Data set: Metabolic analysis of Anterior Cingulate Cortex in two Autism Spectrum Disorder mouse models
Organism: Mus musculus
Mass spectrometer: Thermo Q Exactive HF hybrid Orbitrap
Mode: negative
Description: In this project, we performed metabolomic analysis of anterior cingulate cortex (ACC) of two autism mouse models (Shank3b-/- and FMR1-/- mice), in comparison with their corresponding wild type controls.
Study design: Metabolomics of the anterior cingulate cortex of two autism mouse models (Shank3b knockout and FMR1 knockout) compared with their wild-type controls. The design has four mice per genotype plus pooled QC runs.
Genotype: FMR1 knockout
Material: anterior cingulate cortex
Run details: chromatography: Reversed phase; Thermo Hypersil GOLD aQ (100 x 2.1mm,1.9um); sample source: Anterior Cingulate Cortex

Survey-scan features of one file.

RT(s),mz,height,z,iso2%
905,390.269,7.7e5,-,-
905,346.248,3.7e5,-,-
905,179.108,2.5e5,-,-
906,415.308,8.7e5,1,-
906,608.323,6.7e5,-,-
906,594.343,5.6e5,-,-
906,867.597,3.8e5,-,-
906,241.218,3.4e5,-,-
906,837.542,3.3e5,-,-
906,299.259,3.1e5,-,-
906,433.260,2.1e5,-,-
906,664.349,1.4e5,-,-
906,916.519,1.4e5,-,-
906,212.076,1.3e5,-,-
907,696.375,6.9e5,-,-
907,115.925,1.7e5,-,-
907,383.210,1.6e5,-,-
907,257.240,1.4e5,-,-
907,864.578,1.2e5,-,-
908,580.327,8.7e5,1,-
908,511.305,6.5e5,1,-
908,641.241,4.4e5,1,-
908,840.578,3.6e5,-,-
908,546.284,2.8e5,-,-
908,725.390,2.0e5,-,-
908,950.473,1.9e5,-,-
909,596.359,6.4e5,1,-
909,951.471,5.1e5,-,-
909,676.385,2.8e5,-,-
909,217.854,2.7e5,-,-
909,506.327,2.5e5,-,-
909,319.265,2.4e5,-,-
909,433.333,2.4e5,-,-
909,652.385,2.3e5,-,-
909,669.460,2.2e5,-,-
909,610.376,2.1e5,-,-
909,229.943,2.0e5,-,-
909,761.518,1.9e5,-,-
909,640.243,1.8e5,-,-
909,904.559,1.6e5,-,-
